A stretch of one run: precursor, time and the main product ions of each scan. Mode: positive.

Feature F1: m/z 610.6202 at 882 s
strong (>30%): 354.996 355.981
medium (5-30%): 268.948 356.986 269.920 284.905
weak (<5%): 270.901 285.999 591.577

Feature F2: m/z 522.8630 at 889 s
strong (>30%): 298.356 270.302 504.260 299.314 505.312
medium (5-30%): 503.297 506.276 265.285 409.196 283.076 271.198 268.228 491.428 399.109 264.195 239.077 461.217 421.933 493.306 392.717 388.360 242.959

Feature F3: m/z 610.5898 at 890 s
strong (>30%): 355.019
medium (5-30%): 356.032 268.929 356.980 284.944
weak (<5%): 467.331 591.426 285.919 270.884 488.944 269.873 592.641

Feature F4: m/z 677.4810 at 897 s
strong (>30%): 489.350 505.299 421.182
medium (5-30%): 490.300 506.324 503.345 227.144 195.061 660.379 468.344 659.371 422.216 657.472 549.216 675.468 515.325 507.318 599.459 355.232 249.095
weak (<5%): 533.477 463.219

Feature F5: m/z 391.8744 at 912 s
strong (>30%): 266.128 265.114 267.124 149.009 173.062 268.125
medium (5-30%): 307.117 321.104 279.059 199.086 251.051 237.044 280.148 195.108 197.030 375.285 225.141 278.835 213.066 167.040 247.120 390.285

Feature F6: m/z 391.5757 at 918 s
strong (>30%): 148.978 265.127
medium (5-30%): 266.030 279.029 373.324 375.259 134.122 267.104 173.053 372.180 320.227 382.369 321.207 166.902 195.045 167.995 302.128 278.162 319.204 209.053 197.131 291.023

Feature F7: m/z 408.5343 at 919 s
strong (>30%): 350.281 366.288 268.143 390.273 391.310 380.288
medium (5-30%): 240.111 226.123 351.258 283.168 367.289 389.246 381.222 322.260 308.154 364.282 294.242 363.218 310.194 213.118 269.146 238.144

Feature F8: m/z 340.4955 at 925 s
strong (>30%): 102.103 228.238 116.042 214.187 284.262
medium (5-30%): 200.115 242.186 270.249 130.142 121.051 186.174 322.301 172.213 256.230 144.090 111.069 177.148 149.143 158.055 229.183 298.249 271.266

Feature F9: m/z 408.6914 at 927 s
strong (>30%): 296.151 366.280 381.271 391.245 350.316 376.274 298.212 363.198 269.127 265.108 267.172
medium (5-30%): 195.055 364.204 390.156 359.346 125.092 171.079 249.129 295.132 284.060 339.195 367.313

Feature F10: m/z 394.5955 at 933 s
strong (>30%): 134.106 323.208 322.227
medium (5-30%): 282.168 324.246 135.002 269.166
weak (<5%): 283.164 336.205 118.995 118.012 268.105 204.022 308.178

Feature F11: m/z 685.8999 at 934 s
strong (>30%): 515.249
medium (5-30%): 405.139 384.187 515.454 517.490 428.334 383.053
weak (<5%): 351.334 493.303 670.241 587.303 666.491

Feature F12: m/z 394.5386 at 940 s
strong (>30%): 268.133 134.103 323.207
medium (5-30%): 269.119 267.147 322.258 335.216 336.236 309.178 211.119 199.085 135.123 251.160 270.117 252.181 282.103 253.167 265.193 375.307 283.191
weak (<5%): 227.201 324.114

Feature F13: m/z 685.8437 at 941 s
strong (>30%): 515.222 683.316 665.481 545.459 274.084 615.517 640.430 473.210 614.429 354.147 443.773 529.211 354.991 511.428
medium (5-30%): 545.901 405.203 681.648 642.121 597.241 296.116 384.147 681.908

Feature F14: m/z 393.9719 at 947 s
strong (>30%): 134.090 268.167 323.242 322.235
medium (5-30%): 269.127 135.088 267.127 335.199 324.186 251.100 308.150 199.164
weak (<5%): 309.171 337.137 375.275 253.155 252.122 282.170 213.168 173.092 187.109 270.181

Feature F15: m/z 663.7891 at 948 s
strong (>30%): 607.323 551.283 552.283
medium (5-30%): 608.273 495.231 496.270 553.315
weak (<5%): 607.922 609.250 497.208

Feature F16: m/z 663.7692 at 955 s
strong (>30%): 607.320 551.271 552.273
medium (5-30%): 608.291 495.227 496.296 336.149
weak (<5%): 553.185 553.363 549.233 609.272 550.382 490.373 551.733 497.304

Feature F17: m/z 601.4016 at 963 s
strong (>30%): 349.143
medium (5-30%): 599.415 350.151 319.218 459.384 545.390 525.463 175.121 543.388 264.166 581.364 263.111
weak (<5%): 460.254 403.437 300.019 337.264 395.228 583.415 320.182 335.214 243.152 185.049

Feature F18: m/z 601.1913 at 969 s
strong (>30%): 349.138 599.454 543.391 350.144
medium (5-30%): 319.160 531.338 459.266 581.312 263.029 377.262 483.303 541.242 337.385 519.178 177.206 485.086 545.107 582.449 558.428 544.636 329.115 555.500

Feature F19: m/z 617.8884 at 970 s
strong (>30%): 599.438 600.511
medium (5-30%): 525.427 339.352 505.331 545.298 543.292 519.366 461.497 337.287 506.432 227.129 261.189 543.489 501.440 345.274 601.345 507.455 547.434 491.357 531.221 413.181

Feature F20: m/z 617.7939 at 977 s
strong (>30%): 599.379 600.388 525.441
medium (5-30%): 601.527 561.400 279.162 543.492 499.317 573.129 405.413 518.269 339.279 429.391 297.204 544.546 467.336 490.502 584.323 600.053 573.354 373.281 281.204

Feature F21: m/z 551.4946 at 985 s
strong (>30%): 465.192 425.149 532.468 343.219 549.367 298.289 534.444 531.293 251.140
medium (5-30%): 505.133 309.196 261.205 463.384 533.328 535.290 467.149 303.116 393.210 478.997 301.153 271.168 437.167

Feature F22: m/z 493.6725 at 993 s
strong (>30%): 381.250
medium (5-30%): 382.235 269.086
weak (<5%): 383.213 270.109

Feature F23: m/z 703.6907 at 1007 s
strong (>30%): 419.142 569.259
medium (5-30%): 569.450 532.327 570.365 579.398 391.296 701.540 339.174 468.241 438.491 441.272 686.450 576.349 603.303 533.483 467.397 537.491 534.768 617.308 641.221 495.147

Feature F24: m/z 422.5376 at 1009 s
strong (>30%): 336.240 134.103 337.254
medium (5-30%): 296.206 148.112 322.219 195.090 350.260 338.199 351.261
weak (<5%): 323.216 190.119 378.302 239.082 170.198

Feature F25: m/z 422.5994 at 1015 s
strong (>30%): 336.245 337.242
medium (5-30%): 134.087 350.246 322.229 148.074 296.226 338.249
weak (<5%): 351.226 195.028 323.216 377.083 135.117 120.068 308.310 195.199

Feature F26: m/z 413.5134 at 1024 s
strong (>30%): 301.083 395.285 394.339 315.046 244.947 287.014 302.144
medium (5-30%): 371.081 380.928 357.241 188.937 263.114 396.184 367.228 213.023 384.236 329.238 230.870 343.041 259.072 375.153 270.209

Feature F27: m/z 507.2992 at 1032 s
strong (>30%): 349.125 299.101 195.111
medium (5-30%): 381.220 505.291 489.355 447.269 351.219 366.221 421.091 259.059 350.107 352.200 337.120 251.135 491.252 393.129 463.171 239.097 327.057 314.200 490.341

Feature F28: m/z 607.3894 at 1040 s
strong (>30%): 467.364 605.413
medium (5-30%): 588.347 468.338 469.359 549.277 351.108 353.252 435.243 476.308 179.991 499.803
weak (<5%): 551.553 468.063 562.054 601.557 590.345 551.292 588.023 493.181 575.206 395.107

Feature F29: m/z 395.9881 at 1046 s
strong (>30%): 340.336 130.142
medium (5-30%): 134.099 341.292 377.238 311.073 323.194 311.241 378.182 131.094
weak (<5%): 284.285 214.211 322.266 253.144 376.283 266.230 349.284 359.200 195.108 252.102 394.346 291.083

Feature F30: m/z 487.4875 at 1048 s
strong (>30%): 305.109 471.278 485.366 441.223 439.472 265.106 431.142
medium (5-30%): 468.265 469.028 359.085 221.866 301.179 244.119 358.105 315.105 407.299 342.368 161.080 470.465 445.320 466.108 355.106

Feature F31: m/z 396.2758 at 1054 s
strong (>30%): 377.234 340.358 311.156 134.101 323.195 349.198 130.171 394.290 376.360 376.932
medium (5-30%): 348.273 322.236 269.153 135.121 253.038 352.373 378.173 195.140 284.299 338.205 297.047 252.133

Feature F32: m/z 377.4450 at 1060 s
strong (>30%): 293.166 251.115
medium (5-30%): 294.183 307.195 297.208 253.113 283.182 183.083 269.184 252.121 227.177 213.156 279.179 237.151 195.090 185.061 209.113 171.070 211.109 223.107 239.086 270.216

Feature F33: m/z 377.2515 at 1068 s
strong (>30%): 293.119 251.113 253.129 249.073
medium (5-30%): 307.129 183.106 283.178 305.168 199.123 297.213 213.113 277.162 230.932 171.086 194.903 237.120 157.133 291.236 252.091 197.132 223.091 225.223

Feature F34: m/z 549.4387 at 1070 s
strong (>30%): 393.156 530.295 533.267 377.236 421.225 461.275 267.227 379.266 462.490 539.164 465.225 476.345 298.345 531.484 239.139 475.150 285.130 425.237 343.120 503.363 504.111 516.233

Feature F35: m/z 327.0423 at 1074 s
strong (>30%): 186.187
medium (5-30%): 299.132 187.114 303.767 232.914 266.145 276.265 135.029 182.921 285.118 201.960 300.178 284.046
weak (<5%): 258.084 291.053 224.044 304.204 305.076 194.928 251.168 119.043 169.031

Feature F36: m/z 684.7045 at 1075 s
strong (>30%): 428.998 429.997
medium (5-30%): 355.002 431.008 356.047 268.917
weak (<5%): 359.977 358.881 513.324 374.850 360.733 376.158 342.932 639.269 357.060 672.397 284.883 359.312 375.107 682.548 428.223 445.059

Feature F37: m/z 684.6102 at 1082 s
strong (>30%): 429.018 429.998
medium (5-30%): 355.023 431.009 356.042 268.939 666.587
weak (<5%): 357.048 358.900 324.960 359.901 360.438 637.375 362.854 393.798 284.944 428.482 360.743 226.958 374.849 513.244 428.056

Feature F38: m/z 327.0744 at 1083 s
strong (>30%): 186.196
medium (5-30%): 285.110 317.182 293.089 303.940 297.116 275.133 237.089 159.132 259.131 196.075 299.105
weak (<5%): 202.935 295.027 272.092 304.993 286.068 301.819 177.053 239.023 322.696 175.053

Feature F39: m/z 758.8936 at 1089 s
strong (>30%): 664.353 710.317 461.262 711.141 665.407 601.479 738.675 739.429 737.426 465.210
medium (5-30%): 739.839 711.585 476.239 723.091 707.008 503.305 741.494 727.007 702.682 657.266 721.106 749.392

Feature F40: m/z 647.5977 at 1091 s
strong (>30%): 441.252 385.175 591.338
medium (5-30%): 442.281 347.147 592.316 329.109 535.330 593.354 235.017 290.953 291.138
weak (<5%): 403.266 627.331 386.248 335.148 338.220 637.792 236.015 391.114 348.188 630.524

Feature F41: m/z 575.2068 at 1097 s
strong (>30%): 313.200 553.601 517.424 565.791 352.207 566.218 556.462 263.213 475.411 553.302 173.021
medium (5-30%): 559.498 556.659 519.443 499.480 555.729 563.240 539.772 528.717 559.084 424.709 393.086

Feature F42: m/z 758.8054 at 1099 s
strong (>30%): 664.350 738.423 739.639 740.544 571.404 748.614 699.267 601.381 710.478 486.803 713.227 749.176 573.462 747.460 587.381 712.418 717.341 717.148 323.795 716.102 677.204 502.843

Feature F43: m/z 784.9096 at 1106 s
strong (>30%): 765.473 767.573 764.581 613.304 718.494 501.145 502.274 526.310 723.419 748.213 731.682 719.069 736.459 702.997 723.864 721.689 724.950 760.958 403.019 782.156 736.844 763.810

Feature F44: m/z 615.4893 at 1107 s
strong (>30%): 597.419 598.465
medium (5-30%): 503.299 575.366 604.505 523.412 550.871 579.509 573.310 332.223 607.245 524.376 592.350 517.328 553.741 592.041 590.835 185.137 327.295 513.548 544.212 572.466

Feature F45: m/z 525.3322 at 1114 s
strong (>30%): 477.903 500.751 486.929 505.110 505.543 459.303 501.729 498.076 480.710 465.116 504.491 501.369 503.381 491.115 443.896 497.105 481.421 522.753 428.116 463.003 445.860 506.367

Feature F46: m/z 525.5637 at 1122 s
strong (>30%): 444.036 500.767 498.177 508.608 499.229 497.764 445.318 477.742 479.747 506.335 466.182 431.154 467.131 509.047 361.829 493.729 465.163 482.814 479.305 495.867 506.740 512.899

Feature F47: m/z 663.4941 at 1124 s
strong (>30%): 607.344 551.268 552.319 608.337 495.223
medium (5-30%): 496.191 617.414 615.628 647.386 618.570 616.805 488.546 632.363 648.297 633.671 562.663 410.421 604.672 615.955 645.361 552.865 541.741

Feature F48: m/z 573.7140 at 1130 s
strong (>30%): 527.713 513.734
medium (5-30%): 525.725 533.402 514.723 511.722 534.656 534.043 513.412 532.784 528.690 528.190 534.335 528.451 514.269 533.091 526.760 532.020 535.222 532.470 535.631 537.295

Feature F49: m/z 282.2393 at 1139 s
strong (>30%): 247.183 263.128 265.153 149.083 179.999 221.956
medium (5-30%): 163.120 205.189 264.222 137.089 265.325 136.048 123.065 177.169 279.253 179.052 135.128 240.816 245.111 219.862 261.897 165.995

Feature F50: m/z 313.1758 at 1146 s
strong (>30%): 123.054 109.145 289.730 257.244 294.152 137.166 295.186
medium (5-30%): 292.678 255.147 293.175 219.184 201.103 294.704 151.150 173.162 111.115 290.181 219.990 269.849 137.991 108.115 236.991

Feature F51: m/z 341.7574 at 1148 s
strong (>30%): 285.249 123.043 109.075 323.262
medium (5-30%): 251.928 325.183 296.149 206.991 165.119 266.201 251.107 149.084 249.263 333.366 215.084 302.959 161.116 282.115 150.960 293.088 226.928 328.276

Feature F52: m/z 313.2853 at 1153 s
strong (>30%): 109.139 137.087 237.216 123.075 257.115 219.271 311.247 293.080 270.114 151.056
medium (5-30%): 158.897 294.865 292.015 264.241 284.147 167.177 290.741 238.774 276.776 166.164 179.178 126.873

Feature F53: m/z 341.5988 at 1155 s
strong (>30%): 109.101 319.682 325.249 282.906 307.153 280.930 123.047 321.741 111.111 293.904
medium (5-30%): 229.180 285.223 285.984 248.280 321.985 338.823 233.147 214.878 113.068 137.172 297.791 236.803

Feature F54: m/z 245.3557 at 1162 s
strong (>30%): 120.093 172.991 175.146 217.071 121.932 109.091 226.896
medium (5-30%): 106.959 234.898 119.084 225.804 125.022 223.772 231.772 203.870 188.099 200.178 224.835 201.053 165.084 147.115 217.191

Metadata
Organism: Fungi
Mass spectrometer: amaZon X
Preparation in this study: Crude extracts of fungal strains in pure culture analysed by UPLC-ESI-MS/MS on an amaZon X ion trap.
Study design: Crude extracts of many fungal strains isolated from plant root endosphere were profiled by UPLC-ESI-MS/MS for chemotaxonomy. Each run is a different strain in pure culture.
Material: crude extract of pure fungal culture
Method: UPLC-ESI-MS/MS, amaZon X
Setting: root endosphere isolate
Project: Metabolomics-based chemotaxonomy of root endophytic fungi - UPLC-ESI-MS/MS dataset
